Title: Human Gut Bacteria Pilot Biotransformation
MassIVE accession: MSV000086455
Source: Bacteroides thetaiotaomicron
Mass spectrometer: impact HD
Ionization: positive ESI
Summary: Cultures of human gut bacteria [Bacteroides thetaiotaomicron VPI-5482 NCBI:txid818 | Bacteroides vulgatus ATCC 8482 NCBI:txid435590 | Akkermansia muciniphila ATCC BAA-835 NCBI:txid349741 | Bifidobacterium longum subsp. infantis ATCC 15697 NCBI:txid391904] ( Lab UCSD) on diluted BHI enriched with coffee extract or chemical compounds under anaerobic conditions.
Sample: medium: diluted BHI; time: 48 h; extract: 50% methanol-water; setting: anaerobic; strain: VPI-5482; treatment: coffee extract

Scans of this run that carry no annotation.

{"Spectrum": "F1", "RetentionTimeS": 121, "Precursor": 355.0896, "masses": [116.989, 135.004, 144.990, 163.004, 164.008], "heights": [0.040, 0.165, 0.115, 1.000, 0.085]}

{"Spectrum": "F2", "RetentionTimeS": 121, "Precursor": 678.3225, "masses": [147.038, 235.058, 236.062, 244.106, 245.111, 294.102, 304.088, 305.087, 322.100, 323.101, 389.183, 407.196, 408.196, 417.180, 418.179, 435.190, 436.195, 678.324], "heights": [0.124, 0.529, 0.124, 1.000, 0.137, 0.109, 0.727, 0.089, 0.838, 0.154, 0.331, 0.492, 0.086, 0.632, 0.148, 0.681, 0.205, 0.908]}

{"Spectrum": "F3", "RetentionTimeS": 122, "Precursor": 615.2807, "masses": [70.007, 129.060, 150.021, 181.065, 209.065, 222.097, 240.111, 247.088, 248.091, 249.085, 286.123, 351.153, 358.130, 369.166, 370.169, 466.223, 615.282], "heights": [0.048, 0.136, 0.092, 0.044, 0.067, 0.057, 0.156, 1.000, 0.122, 0.050, 0.050, 0.101, 0.036, 0.167, 0.039, 0.048, 0.258]}

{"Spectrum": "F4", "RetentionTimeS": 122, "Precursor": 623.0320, "masses": [289.925, 331.939, 351.947, 393.959, 413.968, 415.964, 455.982, 457.976, 475.987, 477.985, 478.983, 540.003, 541.003, 558.014, 559.018, 623.032], "heights": [0.046, 0.074, 0.060, 0.155, 0.103, 0.106, 0.135, 0.044, 0.157, 0.302, 0.037, 0.788, 0.088, 0.267, 0.040, 1.000]}

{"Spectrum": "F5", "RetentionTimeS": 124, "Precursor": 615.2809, "masses": [70.008, 129.060, 150.021, 181.065, 195.084, 209.064, 222.098, 240.111, 247.089, 248.091, 249.086, 286.122, 351.154, 358.131, 369.166, 370.168, 466.223, 615.281], "heights": [0.038, 0.123, 0.094, 0.044, 0.031, 0.068, 0.055, 0.147, 1.000, 0.124, 0.040, 0.043, 0.112, 0.034, 0.173, 0.034, 0.040, 0.243]}

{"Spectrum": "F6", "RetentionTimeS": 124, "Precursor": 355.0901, "masses": [116.989, 135.003, 144.990, 163.004, 164.008], "heights": [0.040, 0.133, 0.120, 1.000, 0.091]}

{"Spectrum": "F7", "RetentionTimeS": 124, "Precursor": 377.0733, "masses": [72.024, 110.023, 116.026, 120.035, 135.003, 136.036, 137.039, 149.023, 163.004, 164.008, 215.027, 235.119, 377.074], "heights": [0.036, 0.045, 0.219, 0.043, 0.038, 1.000, 0.087, 0.040, 0.139, 0.032, 0.032, 0.171, 0.124]}

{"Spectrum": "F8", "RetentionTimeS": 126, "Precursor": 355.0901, "masses": [116.989, 135.003, 144.990, 163.004, 164.008], "heights": [0.039, 0.152, 0.124, 1.000, 0.092]}

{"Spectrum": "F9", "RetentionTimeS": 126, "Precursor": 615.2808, "masses": [70.008, 129.060, 150.020, 163.005, 181.066, 209.065, 222.097, 240.111, 247.088, 248.092, 249.086, 286.120, 351.154, 358.131, 369.166, 370.169, 466.222, 615.283], "heights": [0.048, 0.134, 0.103, 0.090, 0.045, 0.083, 0.048, 0.142, 1.000, 0.148, 0.055, 0.068, 0.156, 0.044, 0.202, 0.044, 0.050, 0.232]}

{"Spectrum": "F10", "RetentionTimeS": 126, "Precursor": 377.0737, "masses": [70.008, 116.025, 119.005, 136.035, 137.039, 163.005, 215.112, 235.121, 236.122, 274.958, 377.074], "heights": [0.056, 0.248, 0.033, 1.000, 0.104, 0.069, 0.032, 0.132, 0.049, 0.054, 0.098]}

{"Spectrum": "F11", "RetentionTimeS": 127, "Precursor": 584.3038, "masses": [127.044, 129.060, 155.044, 163.003, 171.043, 240.109, 268.109, 284.143, 325.136, 326.140, 339.187, 410.233, 430.225, 438.227, 527.283, 528.283, 558.021, 584.301], "heights": [0.944, 0.140, 1.000, 0.508, 0.196, 0.209, 0.159, 0.217, 0.466, 0.149, 0.128, 0.358, 0.450, 0.486, 0.224, 0.141, 0.142, 0.505]}

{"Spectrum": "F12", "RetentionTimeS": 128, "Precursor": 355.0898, "masses": [116.989, 135.004, 144.990, 163.004, 164.008], "heights": [0.040, 0.160, 0.119, 1.000, 0.096]}

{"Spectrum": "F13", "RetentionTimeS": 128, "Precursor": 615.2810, "masses": [70.007, 129.061, 150.021, 163.004, 195.083, 209.063, 222.100, 240.113, 247.088, 248.092, 249.086, 286.121, 351.157, 369.165, 376.145, 414.225, 466.222, 615.281], "heights": [0.081, 0.146, 0.120, 0.112, 0.041, 0.074, 0.071, 0.165, 1.000, 0.165, 0.112, 0.047, 0.073, 0.181, 0.045, 0.048, 0.068, 0.279]}

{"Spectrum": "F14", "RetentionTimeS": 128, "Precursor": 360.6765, "masses": [70.008, 84.028, 86.044, 110.025, 116.026, 129.061, 156.040, 163.039, 176.087, 181.028, 199.081, 226.091, 227.077, 243.110, 253.108, 289.141, 337.137, 355.152], "heights": [0.265, 0.277, 0.166, 1.000, 0.565, 0.971, 0.180, 0.156, 0.132, 0.180, 0.357, 0.421, 0.139, 0.143, 0.157, 0.137, 0.136, 0.155]}

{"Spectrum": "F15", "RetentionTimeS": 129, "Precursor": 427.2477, "masses": [70.007, 86.045, 98.010, 110.024, 120.036, 126.012, 129.061, 163.004, 171.045, 183.117, 195.081, 197.102, 211.117, 217.092, 218.094, 314.157, 315.153, 343.106], "heights": [0.356, 0.144, 0.109, 0.074, 0.085, 0.089, 0.176, 0.222, 0.083, 0.423, 0.083, 0.081, 0.152, 1.000, 0.142, 0.881, 0.106, 0.079]}

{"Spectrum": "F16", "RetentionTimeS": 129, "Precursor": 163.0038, "masses": [76.982, 88.987, 89.989, 103.004, 104.999, 116.989, 132.959, 135.004, 140.979], "heights": [0.056, 1.000, 0.069, 0.043, 0.070, 0.288, 0.057, 0.291, 0.056]}

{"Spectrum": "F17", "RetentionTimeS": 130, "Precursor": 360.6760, "masses": [70.008, 83.991, 84.027, 86.044, 110.025, 116.025, 129.061, 156.040, 163.002, 176.086, 181.029, 197.100, 226.093, 235.096, 251.128, 289.140, 337.140, 355.151], "heights": [0.174, 0.089, 0.108, 0.101, 1.000, 0.598, 0.705, 0.153, 0.099, 0.245, 0.086, 0.082, 0.158, 0.095, 0.097, 0.094, 0.134, 0.086]}

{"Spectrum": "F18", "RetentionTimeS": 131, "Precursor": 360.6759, "masses": [70.008, 84.028, 86.043, 110.025, 111.028, 116.026, 129.060, 156.040, 166.025, 176.085, 223.130, 226.094, 235.094, 244.105, 251.129, 289.141, 337.136, 360.679], "heights": [0.229, 0.268, 0.136, 1.000, 0.111, 0.716, 0.854, 0.124, 0.151, 0.211, 0.104, 0.189, 0.178, 0.103, 0.126, 0.149, 0.118, 0.100]}

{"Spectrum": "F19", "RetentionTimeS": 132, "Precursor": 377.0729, "masses": [70.008, 72.024, 84.029, 86.009, 110.023, 116.026, 120.037, 127.045, 136.035, 137.037, 149.023, 163.003, 175.087, 177.070, 221.081, 235.121, 279.116, 377.075], "heights": [0.124, 0.103, 0.048, 0.075, 0.075, 0.209, 0.098, 0.063, 1.000, 0.112, 0.076, 0.079, 0.059, 0.048, 0.055, 0.090, 0.108, 0.080]}

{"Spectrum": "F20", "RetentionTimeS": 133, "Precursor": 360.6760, "masses": [70.007, 83.991, 84.027, 86.043, 110.025, 116.026, 129.060, 156.041, 166.026, 176.086, 226.093, 235.096, 244.107, 251.126, 253.108, 289.140, 337.139, 355.150], "heights": [0.116, 0.088, 0.149, 0.092, 1.000, 0.505, 0.757, 0.107, 0.089, 0.166, 0.121, 0.097, 0.089, 0.099, 0.089, 0.095, 0.107, 0.079]}

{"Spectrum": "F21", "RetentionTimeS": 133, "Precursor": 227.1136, "masses": [67.991, 71.987, 86.007, 86.043, 114.009, 114.045, 125.028, 136.071, 142.962, 143.043, 153.101, 154.085, 163.004, 170.034, 181.100, 182.082, 199.114, 227.114], "heights": [0.130, 0.162, 0.612, 0.202, 0.412, 0.405, 0.098, 0.459, 0.072, 0.092, 0.117, 0.070, 0.061, 0.332, 0.059, 0.079, 0.328, 1.000]}

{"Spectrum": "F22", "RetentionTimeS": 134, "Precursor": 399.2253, "masses": [83.992, 84.028, 86.043, 115.041, 116.027, 129.025, 129.061, 132.061, 154.024, 181.066, 209.065, 240.122, 251.090, 268.121, 271.157, 286.133, 287.137, 399.225], "heights": [0.066, 0.084, 0.062, 0.071, 0.065, 0.087, 0.142, 0.135, 0.062, 0.099, 0.281, 0.184, 0.135, 0.115, 0.107, 1.000, 0.183, 0.517]}

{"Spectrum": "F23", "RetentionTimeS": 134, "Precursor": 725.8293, "masses": [145.012, 155.046, 187.077, 244.107, 357.163, 358.166, 454.223, 455.228, 511.248, 512.251, 517.224, 563.770, 564.273, 610.320, 616.299, 644.800, 673.312, 725.827], "heights": [0.328, 0.232, 0.883, 0.212, 0.657, 0.180, 0.831, 0.218, 1.000, 0.214, 0.190, 0.403, 0.317, 0.162, 0.393, 0.319, 0.160, 0.168]}

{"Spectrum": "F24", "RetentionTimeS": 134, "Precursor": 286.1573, "masses": [70.007, 84.027, 86.043, 87.046, 110.024, 114.009, 116.026, 117.027, 120.033, 129.064, 143.079, 144.084, 156.039, 158.055, 171.076, 211.087, 227.114, 228.116], "heights": [0.210, 0.068, 0.695, 0.064, 0.203, 0.051, 0.879, 0.050, 0.046, 0.109, 1.000, 0.049, 0.052, 0.046, 0.045, 0.044, 0.074, 0.044]}

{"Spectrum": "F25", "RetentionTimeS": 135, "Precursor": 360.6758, "masses": [70.008, 83.990, 84.027, 86.044, 110.025, 111.027, 116.025, 129.060, 156.040, 166.026, 176.086, 181.029, 215.111, 226.093, 235.095, 253.108, 289.138, 355.148], "heights": [0.146, 0.130, 0.201, 0.101, 1.000, 0.115, 0.690, 0.963, 0.179, 0.165, 0.266, 0.108, 0.111, 0.164, 0.141, 0.134, 0.133, 0.143]}

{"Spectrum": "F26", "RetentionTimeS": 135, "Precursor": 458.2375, "masses": [70.008, 84.028, 86.044, 127.044, 129.061, 131.074, 155.047, 163.005, 171.041, 195.059, 203.075, 215.112, 240.111, 242.126, 257.140, 373.160, 444.237, 456.243], "heights": [0.198, 0.120, 0.340, 0.094, 0.263, 0.078, 0.137, 0.216, 0.073, 0.103, 1.000, 0.237, 0.170, 0.183, 0.070, 0.149, 0.109, 0.077]}

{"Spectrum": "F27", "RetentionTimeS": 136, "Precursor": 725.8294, "masses": [84.975, 145.010, 155.044, 163.003, 187.077, 195.059, 357.164, 377.071, 454.223, 455.225, 511.244, 512.245, 517.223, 616.294, 644.804, 645.314, 723.366, 725.829], "heights": [0.305, 0.261, 0.322, 0.313, 0.892, 0.257, 1.000, 0.338, 0.721, 0.231, 0.917, 0.340, 0.247, 0.521, 0.310, 0.228, 0.387, 0.238]}

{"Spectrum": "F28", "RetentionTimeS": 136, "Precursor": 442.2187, "masses": [70.007, 86.007, 86.045, 127.044, 143.042, 155.045, 171.043, 175.086, 183.116, 195.056, 240.145, 255.124, 284.105, 303.159, 399.190, 416.218, 417.219, 425.212], "heights": [0.120, 0.172, 0.083, 0.815, 0.229, 1.000, 0.265, 0.082, 0.167, 0.064, 0.095, 0.096, 0.076, 0.073, 0.153, 0.267, 0.094, 0.107]}

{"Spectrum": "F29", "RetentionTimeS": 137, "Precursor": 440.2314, "masses": [70.007, 86.007, 86.044, 127.044, 143.042, 155.045, 156.046, 171.043, 183.117, 195.058, 240.146, 250.132, 255.123, 272.156, 312.150, 325.173, 416.218, 425.204], "heights": [0.151, 0.111, 0.075, 0.776, 0.186, 1.000, 0.106, 0.170, 0.139, 0.222, 0.103, 0.092, 0.118, 0.075, 0.080, 0.076, 0.159, 0.154]}

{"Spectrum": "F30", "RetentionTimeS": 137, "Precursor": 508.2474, "masses": [86.043, 110.025, 111.028, 138.026, 156.041, 166.026, 181.078, 195.058, 209.076, 227.089, 228.091, 241.055, 391.199, 392.202, 419.196, 420.197, 437.207, 508.248], "heights": [0.099, 1.000, 0.068, 0.048, 0.046, 0.052, 0.045, 0.285, 0.096, 0.624, 0.077, 0.056, 0.374, 0.072, 0.225, 0.062, 0.058, 0.554]}

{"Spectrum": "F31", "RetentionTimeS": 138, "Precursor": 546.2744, "masses": [86.043, 98.926, 120.036, 138.026, 159.040, 163.004, 171.043, 177.069, 187.042, 195.058, 226.092, 242.127, 244.106, 247.105, 300.140, 311.052, 329.062, 373.162], "heights": [0.130, 0.134, 0.135, 0.092, 0.107, 0.465, 0.106, 0.105, 0.122, 1.000, 0.087, 0.098, 0.086, 0.088, 0.126, 0.127, 0.192, 0.129]}

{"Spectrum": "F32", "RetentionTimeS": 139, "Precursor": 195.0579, "masses": [83.007, 108.993, 110.025, 122.999, 138.026, 139.029, 195.058], "heights": [0.070, 0.040, 0.265, 0.157, 1.000, 0.064, 0.282]}

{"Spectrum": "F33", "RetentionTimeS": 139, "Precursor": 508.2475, "masses": [86.044, 110.025, 111.028, 138.025, 156.042, 166.027, 195.058, 196.061, 209.074, 227.089, 228.091, 254.128, 391.200, 392.200, 419.197, 420.198, 437.208, 508.248], "heights": [0.100, 1.000, 0.078, 0.061, 0.038, 0.052, 0.386, 0.047, 0.091, 0.584, 0.060, 0.041, 0.328, 0.087, 0.199, 0.045, 0.057, 0.470]}

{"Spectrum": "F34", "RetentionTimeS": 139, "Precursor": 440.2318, "masses": [70.008, 86.007, 127.044, 129.061, 143.043, 155.046, 156.046, 171.043, 175.085, 183.117, 195.058, 212.114, 240.150, 250.131, 255.124, 312.152, 416.218, 425.208], "heights": [0.142, 0.086, 0.666, 0.100, 0.163, 1.000, 0.088, 0.180, 0.082, 0.130, 0.077, 0.068, 0.064, 0.087, 0.077, 0.066, 0.063, 0.084]}

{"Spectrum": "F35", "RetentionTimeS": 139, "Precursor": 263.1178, "masses": [70.007, 103.006, 116.026, 120.037, 121.041, 185.963, 200.989], "heights": [0.065, 0.111, 0.243, 1.000, 0.060, 0.035, 0.062]}

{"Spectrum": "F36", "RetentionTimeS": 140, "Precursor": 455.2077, "masses": [70.007, 83.991, 102.005, 127.044, 129.060, 143.042, 155.045, 167.047, 169.100, 195.050, 213.061, 215.112, 216.115, 241.060], "heights": [0.162, 0.051, 0.042, 0.072, 0.040, 0.044, 0.041, 0.058, 0.091, 0.080, 0.055, 1.000, 0.135, 0.042]}

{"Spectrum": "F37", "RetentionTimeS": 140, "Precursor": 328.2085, "masses": [70.007, 72.024, 84.027, 86.044, 87.050, 110.025, 116.026, 117.029, 120.037, 149.023, 183.117, 185.133, 186.139, 192.932, 210.944, 213.132, 229.129, 251.952], "heights": [0.161, 0.196, 0.058, 0.922, 0.041, 0.079, 1.000, 0.070, 0.115, 0.092, 0.083, 0.702, 0.042, 0.127, 0.152, 0.050, 0.071, 0.067]}

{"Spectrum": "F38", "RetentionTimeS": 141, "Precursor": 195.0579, "masses": [83.006, 108.993, 110.025, 122.999, 138.026, 139.030, 150.932, 195.058], "heights": [0.070, 0.040, 0.254, 0.126, 1.000, 0.077, 0.031, 0.301]}

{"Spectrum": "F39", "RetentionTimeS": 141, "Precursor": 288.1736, "masses": [69.012, 70.007, 72.024, 86.043, 87.049, 116.026, 118.042, 129.060, 130.024, 143.080, 171.078, 175.074], "heights": [0.042, 0.036, 0.086, 1.000, 0.042, 0.068, 0.216, 0.236, 0.032, 0.147, 0.047, 0.157]}

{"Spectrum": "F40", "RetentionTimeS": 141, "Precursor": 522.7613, "masses": [70.007, 86.043, 129.061, 130.009, 131.077, 148.021, 157.061, 185.062, 187.076, 235.067, 239.126, 240.111, 242.127, 332.131, 333.134, 357.166, 373.160, 472.235], "heights": [0.205, 0.374, 0.188, 0.145, 0.175, 0.323, 0.180, 0.336, 0.177, 0.481, 0.148, 0.172, 0.295, 1.000, 0.208, 0.162, 0.239, 0.332]}

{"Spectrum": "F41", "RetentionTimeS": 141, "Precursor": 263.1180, "masses": [70.007, 103.006, 116.025, 120.037, 121.040, 182.976, 185.961, 200.988], "heights": [0.038, 0.135, 0.210, 1.000, 0.067, 0.031, 0.038, 0.032]}

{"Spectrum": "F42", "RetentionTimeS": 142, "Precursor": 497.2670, "masses": [70.008, 86.044, 127.044, 133.020, 155.045, 156.048, 171.044, 213.059, 230.089, 231.091, 240.147, 250.131, 268.148], "heights": [0.079, 0.046, 0.332, 0.077, 0.649, 0.039, 0.077, 0.142, 1.000, 0.104, 0.036, 0.041, 0.036]}

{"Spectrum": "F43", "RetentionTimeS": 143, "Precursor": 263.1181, "masses": [70.007, 103.006, 116.026, 120.037, 121.040], "heights": [0.057, 0.107, 0.226, 1.000, 0.093]}

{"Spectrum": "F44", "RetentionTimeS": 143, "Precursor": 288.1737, "masses": [70.007, 72.023, 84.027, 86.043, 110.026, 116.025, 118.040, 120.037, 129.060, 130.046, 130.064, 132.059, 143.079, 156.044, 157.064, 171.080, 175.074, 185.066], "heights": [0.125, 0.313, 0.157, 0.758, 0.058, 0.115, 0.087, 0.165, 1.000, 0.041, 0.091, 0.100, 0.205, 0.041, 0.078, 0.043, 0.115, 0.055]}

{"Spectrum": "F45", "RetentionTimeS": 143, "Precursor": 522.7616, "masses": [70.008, 86.043, 120.038, 127.045, 129.060, 143.043, 143.080, 155.045, 171.043, 187.077, 195.057, 215.112, 244.106, 260.102, 332.129, 341.206, 357.165, 369.206], "heights": [0.230, 0.280, 0.234, 0.308, 0.291, 0.194, 0.189, 0.603, 0.289, 0.761, 0.158, 0.256, 0.304, 0.234, 0.448, 0.177, 1.000, 0.201]}

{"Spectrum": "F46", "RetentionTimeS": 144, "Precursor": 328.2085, "masses": [70.007, 72.024, 84.027, 86.044, 87.047, 110.025, 116.026, 117.028, 120.037, 129.062, 149.021, 185.134, 186.139, 192.932, 210.947, 213.131, 229.130, 244.140], "heights": [0.145, 0.327, 0.033, 0.775, 0.049, 0.069, 1.000, 0.059, 0.064, 0.046, 0.061, 0.570, 0.075, 0.075, 0.096, 0.068, 0.110, 0.030]}

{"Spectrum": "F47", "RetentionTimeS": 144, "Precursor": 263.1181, "masses": [70.007, 103.006, 116.026, 120.037, 121.040], "heights": [0.062, 0.123, 0.223, 1.000, 0.072]}

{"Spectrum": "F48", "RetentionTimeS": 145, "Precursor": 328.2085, "masses": [70.007, 72.024, 86.044, 110.025, 116.026, 117.030, 120.036, 129.059, 185.134, 186.135, 192.930, 210.945, 213.133, 229.129], "heights": [0.098, 0.259, 0.597, 0.047, 1.000, 0.047, 0.041, 0.030, 0.621, 0.052, 0.032, 0.089, 0.068, 0.129]}

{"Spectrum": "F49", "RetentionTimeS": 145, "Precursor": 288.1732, "masses": [69.011, 70.007, 72.023, 84.028, 86.043, 87.047, 110.026, 116.025, 118.042, 120.038, 127.043, 129.060, 130.063, 139.048, 143.079, 157.062, 170.023, 175.074], "heights": [0.093, 0.098, 0.359, 0.097, 1.000, 0.058, 0.099, 0.063, 0.187, 0.116, 0.060, 0.699, 0.065, 0.040, 0.129, 0.071, 0.042, 0.145]}

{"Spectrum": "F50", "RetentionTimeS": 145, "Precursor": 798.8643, "masses": [143.079, 171.043, 171.078, 244.108, 272.106, 442.221, 454.223, 551.755, 552.255, 552.755, 553.257, 632.780, 633.286, 633.785, 713.809, 714.314, 796.380, 798.866], "heights": [0.313, 0.180, 0.139, 0.158, 0.486, 0.230, 0.235, 1.000, 0.651, 0.384, 0.122, 0.528, 0.302, 0.162, 0.477, 0.249, 0.322, 0.201]}

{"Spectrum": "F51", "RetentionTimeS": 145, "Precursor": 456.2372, "masses": [70.007, 86.008, 86.044, 110.026, 127.045, 129.060, 136.035, 143.043, 143.079, 155.046, 171.042, 187.077, 189.056, 215.114, 229.128, 244.143, 268.113, 302.155], "heights": [0.596, 0.273, 0.228, 0.262, 0.945, 0.241, 0.161, 0.156, 0.187, 1.000, 0.291, 0.154, 0.144, 0.245, 0.176, 0.169, 0.187, 0.242]}

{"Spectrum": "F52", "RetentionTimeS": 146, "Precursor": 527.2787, "masses": [70.006, 86.007, 86.044, 127.045, 129.061, 143.043, 143.079, 155.044, 163.005, 171.043, 187.077, 188.081, 217.092, 244.108, 244.145, 357.165, 358.168, 467.261], "heights": [0.110, 0.133, 0.097, 0.099, 0.186, 0.140, 0.158, 0.325, 0.115, 0.265, 1.000, 0.108, 0.108, 0.261, 0.095, 0.555, 0.098, 0.072]}

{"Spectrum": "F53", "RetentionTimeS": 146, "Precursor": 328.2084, "masses": [70.008, 72.023, 84.027, 86.044, 87.048, 110.024, 116.026, 120.037, 129.061, 147.075, 185.134, 186.138, 192.932, 210.945, 213.133, 229.129, 244.142, 268.118], "heights": [0.126, 0.245, 0.068, 0.665, 0.055, 0.058, 1.000, 0.042, 0.059, 0.044, 0.474, 0.055, 0.058, 0.088, 0.039, 0.130, 0.047, 0.039]}

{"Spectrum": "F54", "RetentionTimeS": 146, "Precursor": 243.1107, "masses": [83.991, 84.028, 86.043, 98.926, 116.940, 132.060, 134.956, 156.044, 156.990, 167.950, 170.062, 171.070, 172.080, 182.065, 182.977, 185.964, 197.100, 200.989], "heights": [0.856, 0.077, 1.000, 0.726, 0.353, 0.243, 0.085, 0.102, 0.122, 0.156, 0.097, 0.121, 0.173, 0.177, 0.083, 0.327, 0.075, 0.232]}

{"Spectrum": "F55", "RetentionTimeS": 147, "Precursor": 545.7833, "masses": [70.007, 84.029, 110.025, 127.045, 129.061, 155.045, 169.099, 171.042, 173.057, 187.077, 203.074, 242.090, 244.110, 260.106, 311.163, 322.101, 366.684, 416.219], "heights": [0.323, 0.113, 0.115, 0.359, 0.219, 0.678, 0.169, 0.155, 0.112, 0.176, 1.000, 0.278, 0.174, 0.657, 0.118, 0.172, 0.177, 0.112]}

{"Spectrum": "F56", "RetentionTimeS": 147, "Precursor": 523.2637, "masses": [70.007, 86.044, 127.045, 129.061, 155.046, 171.043, 187.076, 215.113, 217.092, 226.094, 244.106, 252.112, 260.106, 309.139, 314.156, 357.164, 369.206, 466.259], "heights": [0.200, 0.210, 0.456, 0.280, 0.749, 0.168, 0.300, 0.278, 1.000, 0.132, 0.467, 0.155, 0.151, 0.207, 0.161, 0.270, 0.200, 0.180]}

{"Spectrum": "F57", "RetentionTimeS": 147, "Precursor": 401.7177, "masses": [70.008, 84.027, 129.060, 130.008, 136.035, 147.038, 181.102, 183.118, 200.111, 227.077, 233.104, 244.106, 245.108, 261.102, 281.178, 282.164, 299.191, 396.251], "heights": [0.258, 0.247, 0.255, 0.234, 0.392, 0.579, 0.266, 0.084, 0.091, 0.216, 0.182, 1.000, 0.100, 0.158, 0.249, 0.095, 0.412, 0.131]}

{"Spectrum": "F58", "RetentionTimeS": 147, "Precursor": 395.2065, "masses": [70.008, 86.043, 110.025, 120.036, 129.060, 133.018, 136.035, 155.056, 156.042, 217.093, 245.090, 246.091, 249.076, 266.104, 267.107, 314.156, 339.191, 363.170], "heights": [0.370, 0.291, 1.000, 0.408, 0.337, 0.201, 0.144, 0.712, 0.174, 0.629, 0.334, 0.190, 0.317, 0.943, 0.135, 0.272, 0.138, 0.223]}

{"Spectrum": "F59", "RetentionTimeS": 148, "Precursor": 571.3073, "masses": [70.007, 133.021, 197.099, 213.060, 215.112, 216.115, 217.107, 225.098, 230.089, 231.091, 243.110, 244.111, 329.165, 428.209], "heights": [0.079, 0.069, 0.066, 0.142, 0.467, 0.049, 0.033, 0.035, 1.000, 0.124, 0.234, 0.045, 0.066, 0.042]}

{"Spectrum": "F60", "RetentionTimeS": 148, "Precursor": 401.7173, "masses": [70.007, 84.027, 129.060, 130.008, 136.035, 147.038, 181.102, 183.117, 197.100, 227.077, 233.104, 244.107, 245.109, 261.102, 281.178, 282.163, 299.191, 396.250], "heights": [0.245, 0.193, 0.325, 0.188, 0.483, 0.448, 0.241, 0.142, 0.097, 0.247, 0.230, 1.000, 0.176, 0.155, 0.168, 0.100, 0.334, 0.148]}

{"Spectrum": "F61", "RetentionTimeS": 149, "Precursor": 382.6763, "masses": [70.007, 83.991, 102.006, 120.037, 129.060, 130.044, 147.075, 167.047, 178.017, 185.061, 195.046, 196.031, 213.060, 217.108, 244.143, 245.105, 245.145, 259.053], "heights": [0.158, 0.083, 0.115, 0.089, 0.202, 0.108, 0.240, 0.425, 0.134, 0.155, 0.247, 0.255, 0.090, 0.308, 1.000, 0.092, 0.126, 0.091]}

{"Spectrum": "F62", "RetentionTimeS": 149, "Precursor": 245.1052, "masses": [86.044, 130.024, 131.031, 132.039, 144.043, 156.044, 157.053, 158.058, 167.039, 168.046, 170.063, 171.070, 172.078, 173.080, 182.064, 183.069, 200.988, 228.077], "heights": [0.123, 0.200, 0.101, 0.166, 0.147, 0.137, 0.434, 0.146, 0.477, 0.496, 0.325, 0.535, 1.000, 0.116, 0.925, 0.100, 0.094, 0.181]}

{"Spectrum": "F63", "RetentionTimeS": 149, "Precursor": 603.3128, "masses": [70.008, 136.036, 147.038, 155.046, 169.100, 171.042, 197.098, 198.103, 227.077, 233.104, 244.106, 245.108, 261.102, 360.177, 407.183, 504.242, 603.313], "heights": [0.046, 0.084, 0.141, 0.039, 0.149, 0.038, 0.209, 0.037, 0.061, 0.066, 1.000, 0.095, 0.057, 0.063, 0.113, 0.067, 0.238]}

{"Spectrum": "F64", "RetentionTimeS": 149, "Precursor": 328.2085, "masses": [70.007, 72.024, 83.992, 84.027, 86.044, 110.025, 116.025, 120.038, 129.060, 136.037, 137.038, 183.117, 185.134, 186.138, 192.931, 210.945, 215.111, 229.130], "heights": [0.522, 0.276, 0.121, 0.200, 0.837, 0.379, 1.000, 0.131, 0.308, 0.470, 0.109, 0.110, 0.465, 0.101, 0.190, 0.165, 0.179, 0.575]}

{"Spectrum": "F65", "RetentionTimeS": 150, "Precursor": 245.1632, "masses": [83.991, 86.044, 87.049, 130.025, 131.030, 132.061, 156.044, 157.052, 158.061, 167.039, 168.046, 170.063, 171.071, 172.078, 182.065, 182.976, 200.989, 228.080], "heights": [0.102, 1.000, 0.067, 0.101, 0.057, 0.076, 0.079, 0.148, 0.066, 0.180, 0.175, 0.138, 0.245, 0.346, 0.326, 0.054, 0.051, 0.056]}

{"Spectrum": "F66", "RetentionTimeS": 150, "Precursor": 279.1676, "masses": [70.007, 84.027, 86.044, 98.926, 116.025, 116.942, 120.037, 129.061, 130.065, 155.081, 176.958, 183.118, 194.970, 210.132, 212.112, 228.142, 230.125, 256.145], "heights": [0.104, 0.207, 0.086, 0.190, 0.380, 0.083, 0.044, 1.000, 0.071, 0.049, 0.046, 0.062, 0.101, 0.084, 0.105, 0.042, 0.252, 0.153]}

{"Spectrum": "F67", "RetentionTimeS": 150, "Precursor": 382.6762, "masses": [70.007, 83.991, 101.023, 110.026, 129.060, 130.045, 147.074, 155.054, 167.047, 185.060, 195.046, 196.031, 213.060, 217.108, 244.144, 245.146, 266.105, 363.168], "heights": [0.316, 0.144, 0.151, 0.344, 0.191, 0.209, 0.254, 0.179, 0.506, 0.208, 0.278, 0.323, 0.165, 0.367, 1.000, 0.140, 0.311, 0.187]}

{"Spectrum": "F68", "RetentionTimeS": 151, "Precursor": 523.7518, "masses": [70.007, 84.028, 86.044, 110.025, 129.060, 133.020, 155.045, 171.042, 187.076, 217.092, 218.095, 227.089, 244.069, 244.106, 314.156, 315.156, 359.106, 474.216], "heights": [0.129, 0.059, 0.060, 0.189, 0.099, 0.067, 0.043, 0.047, 0.045, 1.000, 0.104, 0.132, 0.091, 0.084, 0.343, 0.044, 0.056, 0.043]}

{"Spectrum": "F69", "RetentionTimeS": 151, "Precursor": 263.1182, "masses": [70.008, 84.029, 86.043, 98.925, 103.007, 110.023, 116.026, 120.037, 121.040, 156.991, 160.074, 162.987, 163.004, 167.949, 170.035, 182.974, 185.962, 200.989], "heights": [0.083, 0.048, 0.057, 0.078, 0.176, 0.052, 0.265, 1.000, 0.094, 0.046, 0.038, 0.040, 0.037, 0.060, 0.047, 0.123, 0.127, 0.152]}

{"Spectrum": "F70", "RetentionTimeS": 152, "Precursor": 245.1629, "masses": [70.008, 84.027, 86.043, 110.025, 120.036, 129.060, 157.053, 163.005, 167.039, 168.045, 170.062, 171.070, 172.077, 182.066, 182.974, 185.964, 200.993, 228.078], "heights": [0.110, 0.151, 1.000, 0.087, 0.139, 0.096, 0.262, 0.110, 0.341, 0.202, 0.220, 0.233, 0.272, 0.410, 0.145, 0.138, 0.142, 0.130]}

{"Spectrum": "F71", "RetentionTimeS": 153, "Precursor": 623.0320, "masses": [289.924, 331.940, 351.946, 353.942, 393.960, 413.967, 415.962, 455.979, 475.988, 477.984, 478.984, 540.003, 541.004, 558.015, 623.033], "heights": [0.043, 0.070, 0.047, 0.040, 0.140, 0.099, 0.099, 0.127, 0.166, 0.288, 0.037, 0.779, 0.090, 0.264, 1.000]}

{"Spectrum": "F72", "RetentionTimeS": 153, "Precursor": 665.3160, "masses": [70.006, 116.026, 136.035, 155.045, 171.044, 201.094, 203.074, 204.078, 229.093, 231.073, 244.105, 245.054, 260.104, 300.138, 301.139, 435.213, 645.300, 663.312], "heights": [0.160, 0.119, 0.219, 0.147, 0.129, 0.139, 1.000, 0.128, 0.564, 0.101, 0.211, 0.083, 0.109, 0.503, 0.116, 0.188, 0.174, 0.087]}

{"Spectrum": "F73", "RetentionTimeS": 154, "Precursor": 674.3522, "masses": [70.007, 143.079, 147.038, 233.104, 244.106, 245.109, 261.103, 268.145, 407.184, 504.241, 505.245], "heights": [0.034, 0.031, 0.098, 0.143, 1.000, 0.131, 0.092, 0.059, 0.051, 0.182, 0.052]}

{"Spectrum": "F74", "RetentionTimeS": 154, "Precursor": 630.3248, "masses": [129.061, 147.039, 222.098, 227.078, 240.111, 244.106, 245.109, 369.180, 387.193, 391.188, 484.250, 630.326], "heights": [0.049, 0.149, 0.032, 0.051, 0.079, 1.000, 0.142, 0.070, 0.072, 0.099, 0.038, 0.285]}
